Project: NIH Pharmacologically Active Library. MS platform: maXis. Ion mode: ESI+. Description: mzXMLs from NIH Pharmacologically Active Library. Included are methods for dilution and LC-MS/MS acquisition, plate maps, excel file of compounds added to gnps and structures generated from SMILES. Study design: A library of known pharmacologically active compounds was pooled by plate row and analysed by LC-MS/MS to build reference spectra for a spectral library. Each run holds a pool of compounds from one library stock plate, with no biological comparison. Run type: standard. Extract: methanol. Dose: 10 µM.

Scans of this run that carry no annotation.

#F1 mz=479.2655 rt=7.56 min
-----
mz 147.1124 abund 35
mz 183.0638 abund 30
mz 193.0168 abund 20
mz 251.0452 abund 71
mz 252.0491 abund 151
mz 253.0541 abund 53
mz 307.1042 abund 21
mz 308.1139 abund 82
mz 364.1719 abund 52
mz 479.2683 abund 1000
-----

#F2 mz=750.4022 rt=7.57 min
-----
mz 387.2085 abund 37
mz 487.1792 abund 40
mz 653.3246 abund 36
mz 693.3497 abund 184
mz 694.3495 abund 91
mz 695.3448 abund 76
mz 709.3813 abund 1000
mz 710.3825 abund 519
mz 711.3788 abund 548
mz 712.3791 abund 200
-----

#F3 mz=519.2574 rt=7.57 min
-----
mz 133.0646 abund 70
mz 251.0452 abund 93
mz 307.1068 abund 96
mz 308.1160 abund 133
mz 364.1692 abund 73
mz 479.2662 abund 1000
mz 480.2715 abund 484
mz 495.3282 abund 70
mz 517.3721 abund 110
mz 519.2579 abund 999
-----

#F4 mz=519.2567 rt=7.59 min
-----
mz 184.8943 abund 73
mz 251.0489 abund 59
mz 251.1387 abund 128
mz 307.1062 abund 66
mz 479.2682 abund 210
mz 479.3397 abund 70
mz 503.2220 abund 103
mz 517.1046 abund 81
mz 517.3798 abund 95
mz 519.2587 abund 1000
-----

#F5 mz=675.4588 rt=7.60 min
-----
mz 209.0372 abund 174
mz 388.0330 abund 184
mz 452.2286 abund 181
mz 482.1283 abund 160
mz 537.3934 abund 273
mz 551.3288 abund 171
mz 603.2388 abund 181
mz 607.3767 abund 321
mz 673.4438 abund 174
mz 675.4620 abund 1000
-----

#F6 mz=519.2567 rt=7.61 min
-----
mz 160.1125 abund 70
mz 169.9141 abund 83
mz 184.8881 abund 70
mz 239.1001 abund 69
mz 258.0378 abund 73
mz 276.7129 abund 67
mz 367.2302 abund 70
mz 395.2058 abund 79
mz 509.5966 abund 71
mz 519.2596 abund 1000
-----

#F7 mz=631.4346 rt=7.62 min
-----
mz 127.1263 abund 110
mz 169.1056 abund 96
mz 177.1450 abund 95
mz 222.8764 abund 91
mz 226.9538 abund 100
mz 287.2169 abund 114
mz 299.2063 abund 91
mz 345.0754 abund 151
mz 629.3719 abund 98
mz 631.4385 abund 1000
-----

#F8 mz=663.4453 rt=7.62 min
-----
mz 383.1381 abund 352
mz 439.2043 abund 481
mz 440.2153 abund 201
mz 495.2657 abund 1000
mz 496.2776 abund 292
mz 551.3229 abund 299
mz 552.3198 abund 242
mz 607.3798 abund 245
mz 661.4689 abund 374
mz 663.4499 abund 223
-----

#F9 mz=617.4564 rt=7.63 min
-----
mz 188.9462 abund 491
mz 232.0950 abund 509
mz 240.9601 abund 777
mz 242.9545 abund 571
mz 250.1601 abund 535
mz 294.2141 abund 491
mz 433.7184 abund 482
mz 462.1406 abund 580
mz 577.3284 abund 1000
mz 580.3286 abund 589
-----

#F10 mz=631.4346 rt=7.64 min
-----
mz 175.1216 abund 313
mz 257.1535 abund 289
mz 257.2039 abund 313
mz 266.9929 abund 476
mz 335.2335 abund 295
mz 345.1748 abund 301
mz 426.0550 abund 289
mz 474.8188 abund 349
mz 629.0523 abund 331
mz 631.4403 abund 1000
-----

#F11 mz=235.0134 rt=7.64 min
-----
mz 98.0372 abund 436
mz 109.9280 abund 367
mz 113.9903 abund 521
mz 123.9950 abund 393
mz 138.0181 abund 786
mz 144.0339 abund 453
mz 164.0291 abund 573
mz 166.0202 abund 453
mz 208.0773 abund 402
mz 235.0172 abund 1000
-----

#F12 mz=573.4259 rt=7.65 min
-----
mz 81.0168 abund 591
mz 132.0885 abund 581
mz 161.1316 abund 516
mz 173.0993 abund 516
mz 240.9670 abund 548
mz 505.7263 abund 548
mz 531.3586 abund 602
mz 543.4620 abund 527
mz 571.3751 abund 570
mz 573.4240 abund 1000
-----

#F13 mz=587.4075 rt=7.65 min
-----
mz 114.0881 abund 67
mz 171.1123 abund 111
mz 177.1715 abund 70
mz 183.1206 abund 59
mz 519.2601 abund 133
mz 520.2663 abund 86
mz 532.9481 abund 64
mz 585.3692 abund 64
mz 585.6534 abund 63
mz 587.4128 abund 1000
-----

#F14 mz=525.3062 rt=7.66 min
-----
mz 173.0937 abund 297
mz 229.1541 abund 417
mz 235.1245 abund 280
mz 252.8805 abund 280
mz 275.1167 abund 1000
mz 276.1230 abund 610
mz 293.1497 abund 313
mz 307.1591 abund 291
mz 327.2202 abund 275
mz 525.3027 abund 539
-----

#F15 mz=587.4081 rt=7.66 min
-----
mz 125.0609 abund 108
mz 133.1035 abund 116
mz 197.1281 abund 112
mz 283.1426 abund 105
mz 315.2452 abund 121
mz 393.1659 abund 132
mz 425.8076 abund 114
mz 519.2577 abund 323
mz 585.9026 abund 132
mz 587.4092 abund 1000
-----

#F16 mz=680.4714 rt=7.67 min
-----
mz 327.0870 abund 198
mz 384.1350 abund 252
mz 439.2005 abund 550
mz 440.2033 abund 363
mz 495.2620 abund 431
mz 551.3215 abund 1000
mz 607.3871 abund 461
mz 608.3932 abund 252
mz 664.4604 abund 239
mz 678.4449 abund 230
-----

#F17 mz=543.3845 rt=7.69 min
-----
mz 95.1168 abund 80
mz 134.0904 abund 76
mz 156.1402 abund 102
mz 215.1382 abund 97
mz 252.8614 abund 85
mz 283.9837 abund 94
mz 432.2552 abund 83
mz 540.3841 abund 82
mz 541.8379 abund 99
mz 543.3847 abund 1000
-----

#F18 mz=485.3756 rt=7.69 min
-----
mz 129.9829 abund 187
mz 184.8831 abund 183
mz 185.1376 abund 213
mz 206.1347 abund 228
mz 236.1295 abund 175
mz 244.2574 abund 172
mz 247.1277 abund 194
mz 350.1505 abund 183
mz 384.7458 abund 198
mz 485.3821 abund 1000
-----

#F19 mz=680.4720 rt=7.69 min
-----
mz 327.0761 abund 257
mz 383.1438 abund 592
mz 439.2041 abund 626
mz 440.2063 abund 291
mz 495.2616 abund 1000
mz 496.2599 abund 273
mz 551.3257 abund 678
mz 552.3245 abund 322
mz 607.3890 abund 473
mz 608.3936 abund 262
-----

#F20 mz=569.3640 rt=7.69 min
-----
mz 78.9906 abund 266
mz 135.1180 abund 250
mz 161.1287 abund 276
mz 164.0804 abund 245
mz 219.1858 abund 245
mz 327.1589 abund 266
mz 328.2037 abund 292
mz 549.3741 abund 328
mz 567.1926 abund 245
mz 567.3754 abund 1000
-----

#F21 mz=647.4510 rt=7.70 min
-----
mz 105.0747 abund 325
mz 185.0780 abund 294
mz 261.1509 abund 301
mz 291.1074 abund 577
mz 330.1646 abund 307
mz 347.1723 abund 374
mz 348.1879 abund 307
mz 644.3987 abund 313
mz 645.4757 abund 307
mz 647.4524 abund 1000
-----

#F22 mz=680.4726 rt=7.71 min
-----
mz 383.1353 abund 162
mz 439.2032 abund 444
mz 440.2070 abund 262
mz 495.2643 abund 1000
mz 496.2669 abund 275
mz 551.3262 abund 459
mz 552.3303 abund 265
mz 607.3878 abund 299
mz 608.3893 abund 193
mz 663.4239 abund 167
-----

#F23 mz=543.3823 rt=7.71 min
-----
mz 133.0876 abund 205
mz 184.8916 abund 237
mz 219.1185 abund 263
mz 227.0466 abund 214
mz 229.0755 abund 245
mz 237.0607 abund 188
mz 346.9963 abund 245
mz 457.3520 abund 192
mz 541.4962 abund 196
mz 543.3869 abund 1000
-----

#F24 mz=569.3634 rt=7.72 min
-----
mz 142.0794 abund 403
mz 157.0998 abund 880
mz 158.9660 abund 308
mz 219.1730 abund 751
mz 251.1418 abund 353
mz 307.2086 abund 518
mz 330.3317 abund 299
mz 363.2681 abund 1000
mz 513.3654 abund 293
mz 567.3672 abund 702
-----

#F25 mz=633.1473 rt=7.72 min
-----
mz 147.0859 abund 235
mz 225.0461 abund 245
mz 227.0503 abund 350
mz 255.0632 abund 295
mz 268.9900 abund 275
mz 537.4003 abund 250
mz 631.3956 abund 285
mz 631.4423 abund 465
mz 631.4527 abund 390
mz 633.1514 abund 1000
-----

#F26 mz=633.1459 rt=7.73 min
-----
mz 131.0884 abund 137
mz 207.0506 abund 110
mz 243.2480 abund 102
mz 253.1311 abund 106
mz 283.0091 abund 102
mz 303.6986 abund 110
mz 552.4072 abund 137
mz 631.4092 abund 167
mz 631.4392 abund 378
mz 633.1524 abund 1000
-----

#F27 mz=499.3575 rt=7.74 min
-----
mz 105.0684 abund 126
mz 109.1093 abund 91
mz 163.1032 abund 99
mz 257.1528 abund 119
mz 369.2047 abund 232
mz 380.2119 abund 97
mz 397.2976 abund 126
mz 497.2397 abund 106
mz 497.2804 abund 108
mz 499.3582 abund 1000
-----

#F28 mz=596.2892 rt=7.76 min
-----
mz 173.1389 abund 31
mz 307.7396 abund 36
mz 441.2208 abund 42
mz 496.3428 abund 40
mz 497.2820 abund 102
mz 498.2896 abund 56
mz 593.4046 abund 83
mz 594.2986 abund 56
mz 594.4184 abund 62
mz 596.2918 abund 1000
-----

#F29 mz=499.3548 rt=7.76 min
-----
mz 150.1020 abund 873
mz 158.9639 abund 1000
mz 224.1443 abund 676
mz 235.0521 abund 803
mz 305.0604 abund 633
mz 320.8654 abund 662
mz 411.2163 abund 648
mz 425.2713 abund 690
mz 441.1705 abund 648
mz 481.3431 abund 648
-----

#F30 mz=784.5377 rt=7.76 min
-----
mz 106.0663 abund 108
mz 122.0960 abund 1000
mz 123.0982 abund 438
mz 124.0883 abund 304
mz 158.9639 abund 112
mz 447.3079 abund 110
mz 495.2487 abund 139
mz 592.3198 abund 132
mz 685.4395 abund 247
mz 686.4267 abund 115
-----

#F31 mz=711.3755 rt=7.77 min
-----
mz 439.2021 abund 527
mz 440.2051 abund 542
mz 495.2622 abund 786
mz 496.2744 abund 985
mz 551.3387 abund 908
mz 552.3187 abund 634
mz 607.3981 abund 679
mz 708.4615 abund 710
mz 708.9624 abund 1000
mz 709.4713 abund 725
-----

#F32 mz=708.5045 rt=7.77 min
-----
mz 383.1427 abund 322
mz 439.2048 abund 720
mz 440.1978 abund 343
mz 495.2683 abund 1000
mz 496.2643 abund 393
mz 551.3296 abund 527
mz 607.3756 abund 297
mz 608.3973 abund 280
mz 664.4725 abund 414
mz 705.4778 abund 364
-----

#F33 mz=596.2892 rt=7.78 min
-----
mz 441.2138 abund 90
mz 480.3213 abund 76
mz 495.3379 abund 156
mz 496.3445 abund 96
mz 498.2784 abund 84
mz 537.3062 abund 68
mz 540.4448 abund 68
mz 593.4118 abund 194
mz 594.4114 abund 207
mz 596.2960 abund 1000
-----

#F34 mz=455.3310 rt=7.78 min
-----
mz 108.9473 abund 167
mz 134.0793 abund 133
mz 160.0220 abund 145
mz 163.9917 abund 164
mz 234.0978 abund 136
mz 310.2234 abund 142
mz 352.1733 abund 145
mz 413.3018 abund 148
mz 452.5130 abund 148
mz 455.3309 abund 1000
-----

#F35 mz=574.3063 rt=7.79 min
-----
mz 116.0165 abund 175
mz 116.0696 abund 192
mz 251.0930 abund 189
mz 305.0659 abund 275
mz 312.0807 abund 278
mz 361.1410 abund 333
mz 445.1840 abund 357
mz 457.2973 abund 172
mz 535.2531 abund 179
mz 537.3104 abund 1000
-----

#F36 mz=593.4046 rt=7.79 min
-----
mz 173.1335 abund 327
mz 254.1489 abund 321
mz 281.1690 abund 1000
mz 307.1893 abund 321
mz 494.3335 abund 547
mz 495.3394 abund 415
mz 497.2767 abund 371
mz 545.3643 abund 421
mz 590.7175 abund 421
mz 593.4121 abund 906
-----

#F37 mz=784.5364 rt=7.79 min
-----
mz 113.0891 abund 88
mz 122.0966 abund 1000
mz 123.0975 abund 167
mz 124.0880 abund 261
mz 125.0880 abund 88
mz 148.9628 abund 81
mz 495.2615 abund 196
mz 509.5565 abund 80
mz 551.3339 abund 81
mz 607.3863 abund 115
-----

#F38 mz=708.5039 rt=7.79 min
-----
mz 383.1311 abund 355
mz 495.2607 abund 1000
mz 495.2995 abund 326
mz 551.3271 abund 453
mz 552.3348 abund 355
mz 569.3686 abund 599
mz 607.4023 abund 564
mz 663.4363 abund 384
mz 690.4670 abund 331
mz 706.4540 abund 349
-----

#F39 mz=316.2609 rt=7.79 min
-----
mz 74.0332 abund 272
mz 103.9311 abund 360
mz 107.0504 abund 260
mz 108.0538 abund 402
mz 116.1103 abund 272
mz 197.0849 abund 427
mz 260.0571 abund 1000
mz 300.2349 abund 339
mz 301.2423 abund 276
mz 316.2649 abund 310
-----

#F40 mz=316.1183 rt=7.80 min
-----
mz 123.0818 abund 235
mz 147.9635 abund 235
mz 154.0186 abund 247
mz 163.1093 abund 337
mz 167.0412 abund 271
mz 197.0838 abund 650
mz 260.0573 abund 1000
mz 261.0643 abund 522
mz 300.0833 abund 276
mz 316.1199 abund 280
-----

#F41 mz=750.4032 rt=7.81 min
-----
mz 387.2023 abund 194
mz 520.9772 abund 131
mz 551.3032 abund 146
mz 693.3511 abund 202
mz 694.3399 abund 169
mz 695.3461 abund 146
mz 709.3849 abund 1000
mz 710.3851 abund 740
mz 711.3715 abund 366
mz 712.3675 abund 182
-----

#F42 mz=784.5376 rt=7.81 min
-----
mz 91.9620 abund 144
mz 122.0975 abund 1000
mz 123.0919 abund 161
mz 124.0845 abund 308
mz 495.2523 abund 220
mz 496.2737 abund 159
mz 551.3157 abund 130
mz 607.3858 abund 183
mz 608.3829 abund 154
mz 782.5035 abund 137
-----

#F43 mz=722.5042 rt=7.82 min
-----
mz 299.8365 abund 117
mz 439.1905 abund 125
mz 440.2147 abund 121
mz 495.2693 abund 136
mz 519.2737 abund 119
mz 551.3196 abund 354
mz 608.3946 abund 146
mz 663.4380 abund 130
mz 685.4281 abund 1000
mz 686.4360 abund 155
-----

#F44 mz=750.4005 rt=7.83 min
-----
mz 387.2225 abund 48
mz 685.4401 abund 78
mz 693.3533 abund 161
mz 694.3502 abund 119
mz 695.3528 abund 87
mz 709.3774 abund 1000
mz 710.3846 abund 632
mz 711.3813 abund 614
mz 712.3868 abund 173
mz 713.3771 abund 100
-----

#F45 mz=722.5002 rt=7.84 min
-----
mz 383.1394 abund 63
mz 439.1982 abund 75
mz 495.2654 abund 114
mz 496.2684 abund 59
mz 551.3262 abund 77
mz 552.3164 abund 47
mz 607.3927 abund 137
mz 608.3904 abund 47
mz 685.4348 abund 1000
mz 686.4358 abund 222
-----

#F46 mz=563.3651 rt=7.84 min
-----
mz 135.0743 abund 617
mz 151.8969 abund 593
mz 179.0654 abund 556
mz 254.2089 abund 593
mz 409.0148 abund 605
mz 517.7930 abund 568
mz 526.8040 abund 580
mz 559.8750 abund 568
mz 560.2613 abund 654
mz 561.3956 abund 1000
-----

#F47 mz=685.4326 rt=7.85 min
-----
mz 497.2747 abund 7
mz 685.4345 abund 1000
-----

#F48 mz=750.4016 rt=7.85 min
-----
mz 653.3226 abund 42
mz 693.3466 abund 194
mz 694.3522 abund 116
mz 695.3496 abund 88
mz 696.3431 abund 47
mz 709.3787 abund 1000
mz 710.3816 abund 423
mz 711.3796 abund 563
mz 712.3870 abund 157
mz 713.3858 abund 50
-----

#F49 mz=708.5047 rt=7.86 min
-----
mz 439.2038 abund 945
mz 440.2030 abund 490
mz 495.2641 abund 874
mz 496.2643 abund 802
mz 551.3239 abund 1000
mz 552.3365 abund 772
mz 607.3824 abund 738
mz 663.4500 abund 481
mz 664.4703 abund 460
mz 705.4877 abund 401
-----

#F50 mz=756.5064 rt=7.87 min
-----
mz 94.0654 abund 198
mz 443.2241 abund 158
mz 685.4327 abund 288
mz 686.4394 abund 193
mz 695.3398 abund 353
mz 696.3543 abund 140
mz 711.3728 abund 408
mz 712.3765 abund 1000
mz 713.3770 abund 554
mz 714.3849 abund 140
-----

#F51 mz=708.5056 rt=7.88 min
-----
mz 383.1277 abund 477
mz 439.2029 abund 882
mz 440.2038 abund 259
mz 495.2632 abund 1000
mz 496.2632 abund 366
mz 551.3250 abund 516
mz 607.3912 abund 405
mz 608.3945 abund 338
mz 663.4427 abund 280
mz 687.4730 abund 261
-----

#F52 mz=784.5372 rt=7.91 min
-----
mz 107.0739 abund 63
mz 122.0965 abund 1000
mz 123.0956 abund 183
mz 124.0863 abund 178
mz 439.1999 abund 35
mz 495.2616 abund 114
mz 496.2706 abund 70
mz 551.3302 abund 58
mz 552.3290 abund 38
mz 607.3932 abund 85
-----

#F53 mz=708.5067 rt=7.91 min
-----
mz 327.0680 abund 206
mz 383.1400 abund 708
mz 439.2014 abund 596
mz 495.2658 abund 925
mz 496.2640 abund 374
mz 551.3270 abund 1000
mz 552.3265 abund 286
mz 607.3845 abund 601
mz 608.3943 abund 623
mz 687.4741 abund 347
-----

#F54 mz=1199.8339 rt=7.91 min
-----
mz 107.9727 abund 43
mz 533.4346 abund 50
mz 537.3894 abund 1000
mz 538.3950 abund 367
mz 539.3932 abund 71
mz 540.4004 abund 51
mz 542.4681 abund 46
mz 685.4298 abund 502
mz 686.4324 abund 238
mz 687.4587 abund 63
-----

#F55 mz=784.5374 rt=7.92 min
-----
mz 107.0737 abund 69
mz 122.0965 abund 1000
mz 123.0970 abund 139
mz 124.0869 abund 208
mz 439.1968 abund 91
mz 495.2612 abund 120
mz 551.3289 abund 56
mz 607.3983 abund 65
mz 685.4343 abund 51
mz 686.4427 abund 64
-----

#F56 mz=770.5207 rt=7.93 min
-----
mz 106.0682 abund 126
mz 108.0812 abund 1000
mz 109.0764 abund 454
mz 338.2315 abund 148
mz 496.2852 abund 145
mz 685.4344 abund 471
mz 686.4369 abund 379
mz 687.4290 abund 213
mz 727.3704 abund 180
mz 768.8024 abund 129
-----

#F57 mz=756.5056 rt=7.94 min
-----
mz 94.0645 abund 254
mz 535.3242 abund 138
mz 551.3268 abund 132
mz 685.4289 abund 404
mz 686.4413 abund 335
mz 687.4413 abund 228
mz 696.3508 abund 165
mz 711.3865 abund 222
mz 712.3835 abund 1000
mz 713.3963 abund 379
-----

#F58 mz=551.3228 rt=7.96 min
-----
mz 135.9521 abund 190
mz 137.1335 abund 194
mz 166.0903 abund 213
mz 177.1073 abund 222
mz 178.8066 abund 218
mz 494.3532 abund 194
mz 529.3593 abund 194
mz 548.3370 abund 310
mz 549.4857 abund 190
mz 551.3248 abund 1000
-----

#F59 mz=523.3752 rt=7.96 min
-----
mz 205.1299 abund 643
mz 322.9995 abund 586
mz 367.2519 abund 643
mz 381.2672 abund 571
mz 481.2934 abund 914
mz 482.2976 abund 586
mz 500.3144 abund 643
mz 520.3354 abund 586
mz 521.3202 abund 600
mz 523.3766 abund 1000
-----

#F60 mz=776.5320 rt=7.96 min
-----
mz 113.1098 abund 362
mz 117.0985 abund 322
mz 383.1348 abund 416
mz 439.1987 abund 557
mz 465.0060 abund 335
mz 495.2631 abund 698
mz 496.2725 abund 1000
mz 551.3258 abund 886
mz 607.3928 abund 396
mz 608.3879 abund 530
-----
